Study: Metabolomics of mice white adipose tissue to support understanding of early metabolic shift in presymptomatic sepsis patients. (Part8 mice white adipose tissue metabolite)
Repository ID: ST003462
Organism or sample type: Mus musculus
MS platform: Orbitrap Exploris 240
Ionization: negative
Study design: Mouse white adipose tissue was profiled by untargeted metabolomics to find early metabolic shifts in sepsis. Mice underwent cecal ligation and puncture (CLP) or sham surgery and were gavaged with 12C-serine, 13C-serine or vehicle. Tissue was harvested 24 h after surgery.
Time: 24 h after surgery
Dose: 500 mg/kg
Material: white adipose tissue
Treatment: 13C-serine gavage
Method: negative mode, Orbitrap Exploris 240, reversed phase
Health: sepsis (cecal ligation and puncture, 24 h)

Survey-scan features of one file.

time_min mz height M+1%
14.44 168.836 3.9e4 -
14.44 178.904 3.9e4 -
14.44 189.889 3.7e4 -
14.44 123.911 3.7e4 -
14.44 507.876 3.6e4 -
14.45 445.239 6.8e4 -
14.45 473.190 6.7e4 -
14.45 598.854 4.4e4 -
14.45 218.952 3.5e4 -
14.45 594.838 3.3e4 -
14.45 538.826 3.2e4 -
14.46 633.167 6.7e4 -
14.46 136.872 4.7e4 -
14.46 518.831 4.3e4 -
14.46 419.240 4.2e4 -
14.46 394.818 4.1e4 -
14.46 565.096 4.0e4 -
14.47 460.213 1.7e5 -
14.47 456.132 1.0e5 -
14.47 171.947 3.8e4 -
14.47 603.795 3.2e4 -
14.47 182.902 3.2e4 -
14.47 204.974 3.2e4 -
14.48 89.941 3.4e4 -
14.48 319.890 3.2e4 -
14.49 466.795 3.4e4 -
14.50 172.831 3.5e4 -
14.52 426.829 4.3e4 -
14.52 193.839 4.1e4 -
14.52 690.750 3.7e4 -
14.52 248.922 3.7e4 -
14.52 451.808 3.4e4 -
14.53 219.951 1.2e5 -
14.53 212.911 9.2e4 -
14.53 174.926 5.4e4 -
14.53 384.874 5.0e4 -
14.53 579.812 3.6e4 -
14.53 312.837 3.5e4 -
14.53 202.929 3.4e4 -
14.53 101.981 3.4e4 -
14.53 284.878 3.1e4 -
14.54 102.934 8.7e4 -
14.54 266.896 3.6e4 -
14.54 594.838 3.3e4 -
14.55 308.864 4.8e4 -
14.55 131.944 3.6e4 -
14.56 209.919 4.1e4 -
14.56 216.870 3.9e4 -
14.56 348.839 3.9e4 -
14.56 550.799 3.8e4 -
14.56 164.895 3.7e4 -
14.56 517.779 3.4e4 -
14.56 187.098 3.0e4 -
14.57 365.884 3.6e4 -
14.58 462.878 6.5e4 -
14.58 672.780 4.6e4 -
14.58 117.000 3.6e4 -
14.58 678.796 3.3e4 -
14.58 299.825 3.2e4 -
14.59 176.949 3.7e4 -
14.59 174.951 3.4e4 -
14.60 219.951 9.7e4 -
14.60 654.806 5.0e4 -
14.60 230.905 3.5e4 -
14.60 141.936 3.4e4 -
14.60 208.977 3.3e4 -
14.63 100.953 4.0e4 -
14.63 748.724 3.9e4 -
14.63 617.768 3.4e4 -
14.65 228.897 3.5e4 -
14.65 579.814 3.4e4 -
14.65 398.887 3.3e4 -
14.65 171.947 3.2e4 -
14.65 611.718 3.0e4 -
14.66 557.871 3.7e4 -
14.66 132.923 3.6e4 -
14.66 522.776 3.3e4 -
14.67 417.849 3.5e4 -
14.67 290.890 3.2e4 -
14.68 256.921 3.8e4 -
14.69 219.951 9.4e4 -
14.69 466.796 3.3e4 -
14.69 162.933 3.2e4 -
14.70 223.901 1.2e5 -
14.70 306.908 3.5e4 -
14.70 507.876 3.2e4 -
14.71 266.896 3.7e4 -
14.71 285.853 3.6e4 -
14.71 597.790 3.1e4 -
14.72 544.818 4.7e4 -
14.72 793.690 4.4e4 -
14.72 480.793 3.5e4 -
14.72 344.864 3.1e4 -
14.73 102.934 8.0e4 -
14.73 256.868 3.9e4 -
14.73 320.834 3.4e4 -
14.75 519.778 3.5e4 -
14.75 550.799 3.3e4 -
14.76 616.768 3.7e4 -
14.76 556.720 3.6e4 -
